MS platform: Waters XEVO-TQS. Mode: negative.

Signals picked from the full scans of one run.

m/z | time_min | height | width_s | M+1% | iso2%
254.901 | 0.17 | 8.4e5 | 20 | - | -
60.546 | 0.20 | 6.0e5 | 14 | - | -
275.007 | 0.24 | 7.3e5 | 16 | - | -
339.101 | 0.27 | 1.0e6 | 16 | - | -
590.717 | 0.27 | 9.0e5 | 18 | - | -
190.867 | 0.31 | 4.2e6 | 16 | - | -
190.803 | 0.31 | 3.2e6 | 8 | - | -
296.970 | 0.31 | 3.1e6 | 12 | - | -
190.995 | 0.31 | 2.7e6 | 8 | - | -
310.864 | 0.31 | 2.6e6 | 10 | - | -
190.739 | 0.31 | 2.6e6 | 10 | - | -
190.611 | 0.31 | 2.4e6 | 10 | - | -
191.251 | 0.31 | 2.4e6 | 16 | - | -
297.098 | 0.31 | 2.1e6 | 14 | - | -
296.841 | 0.31 | 1.4e6 | 31 | - | -
297.354 | 0.31 | 1.2e6 | 10 | - | -
339.229 | 0.31 | 1.2e6 | 29 | - | -
219.362 | 0.37 | 1.4e6 | 20 | - | -
273.022 | 0.44 | 1.2e6 | 41 | - | -
339.357 | 0.44 | 9.3e5 | 33 | - | -
255.029 | 0.48 | 9.9e5 | 24 | - | -
195.477 | 0.48 | 9.0e5 | 22 | - | -
272.894 | 0.48 | 9.0e5 | 12 | - | -
196.182 | 0.51 | 1.6e6 | 16 | - | -
326.487 | 0.51 | 1.1e6 | 14 | - | -
195.221 | 0.54 | 2.8e6 | 18 | - | -
95.065 | 0.54 | 1.8e6 | 14 | - | -
218.914 | 0.54 | 1.1e6 | 20 | - | -
254.837 | 0.54 | 8.4e5 | 18 | - | -
60.802 | 0.54 | 8.1e5 | 29 | - | -
311.312 | 0.58 | 2.3e6 | 12 | - | -
219.106 | 0.58 | 1.3e6 | 12 | - | -
190.803 | 0.58 | 1.3e6 | 20 | - | -
96.858 | 0.58 | 8.4e5 | 22 | - | -
339.549 | 0.58 | 8.2e5 | 20 | - | -
172.616 | 0.58 | 7.3e5 | 24 | - | -
168.582 | 0.58 | 6.7e5 | 41 | - | -
194.581 | 0.61 | 3.1e6 | 49 | - | -
194.389 | 0.61 | 2.0e6 | 43 | - | -
95.321 | 0.61 | 7.6e5 | 31 | - | -
